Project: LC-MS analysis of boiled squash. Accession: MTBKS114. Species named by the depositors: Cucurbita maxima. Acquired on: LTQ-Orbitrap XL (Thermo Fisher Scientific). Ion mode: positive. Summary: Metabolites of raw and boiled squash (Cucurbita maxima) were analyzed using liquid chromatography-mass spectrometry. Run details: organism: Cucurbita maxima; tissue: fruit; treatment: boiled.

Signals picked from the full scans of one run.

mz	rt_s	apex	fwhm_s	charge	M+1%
800.267	378	1.1e5	9	-	-
235.133	378	9.1e4	9	-	-
105.055	378	9.0e4	14	-	-
397.181	378	7.5e4	9	-	-
689.211	378	7.3e4	11	-	-
316.124	378	6.8e4	11	-	-
265.139	378	6.3e4	9	-	-
712.287	378	5.9e4	9	-	-
157.050	378	5.9e4	19	-	-
217.118	379	3.2e5	8	-	-
939.359	379	2.7e5	6	-	-
244.093	379	2.5e5	6	-	-
221.065	379	2.2e5	19	-	-
298.062	379	2.0e5	12	-	-
777.306	379	1.7e5	8	2	67
1110.418	379	1.6e5	6	2	74
939.861	379	1.3e5	6	-	-
948.364	379	1.2e5	9	2	105
825.274	379	1.2e5	6	-	-
901.351	379	7.8e4	6	-	-
106.086	379	6.9e4	9	-	-
577.245	379	6.9e4	12	-	-
203.139	379	6.7e4	6	-	-
1020.888	379	6.4e4	6	-	-
203.136	379	6.2e4	6	-	-
1143.527	379	6.2e4	8	2	103
451.109	379	5.7e4	8	-	-
240.090	379	5.6e4	12	-	-
277.032	379	5.5e4	9	-	-
204.147	381	5.0e5	8	-	-
229.129	381	3.3e5	11	-	-
290.076	381	2.5e5	14	2	27
385.092	381	2.1e5	12	-	-
178.017	381	1.9e5	11	-	-
282.087	381	1.1e5	15	-	-
258.118	381	1.0e5	11	-	-
427.095	381	1.0e5	8	-	-
159.051	381	9.3e4	8	-	-
1029.392	381	7.8e4	6	2	90
1139.652	381	7.5e4	15	-	-
